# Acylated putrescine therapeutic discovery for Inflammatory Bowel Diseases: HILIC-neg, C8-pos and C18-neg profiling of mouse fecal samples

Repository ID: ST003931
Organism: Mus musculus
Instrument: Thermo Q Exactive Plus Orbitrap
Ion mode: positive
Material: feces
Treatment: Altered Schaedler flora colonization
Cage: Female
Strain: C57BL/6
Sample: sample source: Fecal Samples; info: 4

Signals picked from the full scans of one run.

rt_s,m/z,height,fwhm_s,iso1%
42,378.202,2.5e5,4,-
42,233.150,2.5e5,3,-
42,384.224,2.4e5,3,-
42,519.282,2.4e5,4,-
42,267.170,2.4e5,4,-
42,346.176,2.4e5,2,-
42,344.197,2.4e5,4,-
42,376.197,2.3e5,3,-
42,369.177,2.3e5,3,-
42,280.118,2.3e5,4,-
42,381.212,2.3e5,3,-
42,234.134,2.3e5,4,-
42,396.192,2.2e5,3,-
42,378.166,2.2e5,2,-
42,309.181,2.2e5,4,-
42,362.171,2.2e5,3,-
42,554.246,2.1e5,2,-
42,546.260,2.1e5,3,-
42,696.438,2.1e5,4,-
42,347.160,2.1e5,5,-
42,242.150,2.1e5,3,-
42,380.181,2.1e5,3,-
42,457.196,2.1e5,3,-
42,404.229,2.0e5,2,-
42,401.204,2.0e5,3,-
42,288.192,2.0e5,2,-
42,414.235,2.0e5,3,-
42,236.091,2.0e5,8,-
42,262.128,2.0e5,5,-
42,302.269,1.9e5,3,-
42,307.140,1.9e5,3,-
42,462.221,1.8e5,3,-
42,525.270,1.8e5,3,-
42,499.254,9.5e5,5,-
42,571.274,6.5e5,3,42
42,454.233,4.0e5,4,-
42,435.166,3.4e5,4,-
42,458.297,3.4e5,3,-
42,336.202,3.3e5,4,-
42,903.379,3.2e5,4,45
42,392.218,3.0e5,4,-
42,254.102,2.8e5,9,-
42,385.220,2.7e5,3,-
42,265.144,2.7e5,3,-
42,342.202,2.5e5,2,-
42,334.186,2.5e5,5,-
42,336.144,2.5e5,3,-
42,502.322,2.4e5,3,-
42,568.313,2.4e5,3,-
42,337.212,2.1e5,3,-
42,400.221,2.0e5,3,-
42,334.295,2.0e5,2,-
42,667.237,2.0e5,5,-
43,273.123,5.3e5,4,30
43,354.202,4.5e5,4,-
43,585.292,3.9e5,5,-
43,584.308,3.6e5,3,-
43,249.111,3.0e5,5,-
43,455.216,2.5e5,3,-
43,390.213,2.4e5,4,-
43,354.213,2.2e5,4,-
43,229.144,2.2e5,3,-
43,464.285,2.1e5,3,-
43,643.295,6.4e5,3,52
43,511.255,3.9e5,5,-
43,901.364,3.7e5,5,64
43,412.236,2.9e5,3,-
43,450.235,2.8e5,3,-
43,472.312,2.7e5,3,-
43,311.147,2.6e5,4,-
43,242.175,2.5e5,3,-
43,274.165,2.4e5,4,-
43,267.159,2.1e5,4,-
43,245.138,2.0e5,2,-
43,382.197,2.0e5,2,-
43,242.100,6.0e5,5,-
43,260.186,2.8e5,3,-
43,625.285,2.8e5,2,-
43,367.209,2.3e5,3,-
43,383.205,2.1e5,4,-
43,267.121,2.0e5,5,-
43,284.111,1.8e5,7,-
43,530.354,1.8e5,3,-
44,603.303,3.5e5,4,-
44,318.191,2.7e5,5,-
44,313.163,2.1e5,3,-
44,673.342,2.0e5,2,-
44,428.286,2.0e5,3,-
44,489.308,3.0e5,4,-
44,285.131,3.0e5,4,-
44,244.191,3.0e5,3,-
44,283.116,2.4e5,5,-
44,465.190,3.7e5,6,-
44,481.195,2.7e5,6,-
45,329.157,2.1e5,4,-
45,486.328,1.9e5,2,-
45,327.116,3.9e5,4,-
45,323.207,2.9e5,3,-
45,225.110,2.3e5,6,-
45,335.095,1.9e5,4,-
45,238.141,3.5e5,2,-
45,251.125,3.2e5,6,-
45,251.185,3.2e5,4,-
45,437.127,2.6e5,4,-
45,254.172,1.8e5,3,-
45,311.121,8.4e5,4,14
45,244.079,6.6e5,4,11
45,527.159,3.0e5,5,-
45,398.275,2.6e5,2,-
45,365.105,2.2e5,4,-
45,293.084,2.1e5,4,-
46,460.221,7.9e5,6,28
46,363.069,2.1e5,5,-
49,353.266,1.8e5,57,23
136,252.045,3.7e5,133,-
148,246.206,2.9e5,30,-
149,278.232,5.3e5,28,14
149,413.121,2.3e5,8,-
153,476.194,4.2e5,5,26
155,468.249,6.4e5,6,28
155,490.231,4.6e5,6,28
156,450.157,2.8e5,134,-
160,481.194,4.0e5,5,31
161,292.248,1.8e5,19,-
165,521.159,2.4e5,4,27
170,439.198,3.2e5,4,24
170,430.211,3.1e5,7,19
170,457.147,1.9e5,4,27
174,295.105,3.5e5,12,17
174,273.123,3.1e5,11,-
177,689.268,2.6e5,4,43
179,639.324,7.6e5,9,39
179,306.264,5.1e5,5,16
180,274.238,2.0e5,6,-
180,403.163,9.9e5,4,30
180,381.180,4.0e5,4,-
181,441.152,1.8e5,5,32
181,469.245,4.5e5,3,22
181,533.297,3.2e5,9,-
182,843.357,3.4e5,2,43
182,535.276,2.8e5,6,30
182,479.158,7.1e5,4,30
184,598.336,3.1e5,5,-
184,549.292,7.4e5,6,31
186,637.227,2.2e5,7,-
186,341.171,1.9e5,4,24
187,511.255,7.0e5,4,30
187,901.364,5.6e5,4,55
187,568.313,2.7e5,4,34
187,871.353,2.1e5,4,55
187,324.217,2.0e5,5,20
187,592.296,1.9e5,4,32
187,233.078,2.7e5,7,15
187,505.280,8.0e5,5,23
187,667.237,4.2e5,6,38
188,455.217,3.9e5,3,27
188,477.200,3.1e5,3,32
188,671.258,1.9e5,3,42
188,488.253,5.8e5,5,20
189,410.254,2.1e5,3,24
189,621.313,7.0e5,5,31
190,414.270,2.6e5,6,19
190,334.186,4.9e5,6,18
190,477.271,3.8e5,4,23
191,339.141,2.5e5,6,-
191,606.258,5.2e5,3,36
191,227.125,2.7e5,6,12
192,568.242,5.8e5,4,36
192,517.159,3.3e5,6,30
192,458.296,2.5e5,5,-
192,589.304,6.7e5,3,35
192,377.280,2.3e5,6,26
193,320.280,3.1e5,4,-
193,567.282,4.3e5,7,32
193,340.233,3.2e5,6,18
194,392.218,2.1e5,3,33
194,897.343,2.1e5,3,58
194,323.206,6.8e5,6,17
194,505.266,5.0e5,4,26
194,637.216,2.4e5,4,37
195,629.278,2.2e5,3,33
195,502.323,2.3e5,4,27
195,398.239,1.9e5,4,19
196,611.267,5.3e5,3,32
196,277.128,4.6e5,5,13
196,327.141,2.7e5,9,16
196,519.281,2.1e5,4,31
197,299.110,1.9e5,5,-
197,532.295,6.5e5,3,21
197,238.141,2.7e5,4,-
197,584.274,2.6e5,5,-
197,442.265,2.3e5,5,27
197,395.290,1.8e5,9,30
198,384.259,2.0e5,5,19
198,254.173,6.0e5,5,13
198,450.234,2.9e5,3,-
199,252.157,5.3e5,4,13
199,337.154,2.8e5,3,24
199,261.110,3.1e5,10,-
199,359.136,2.2e5,3,21
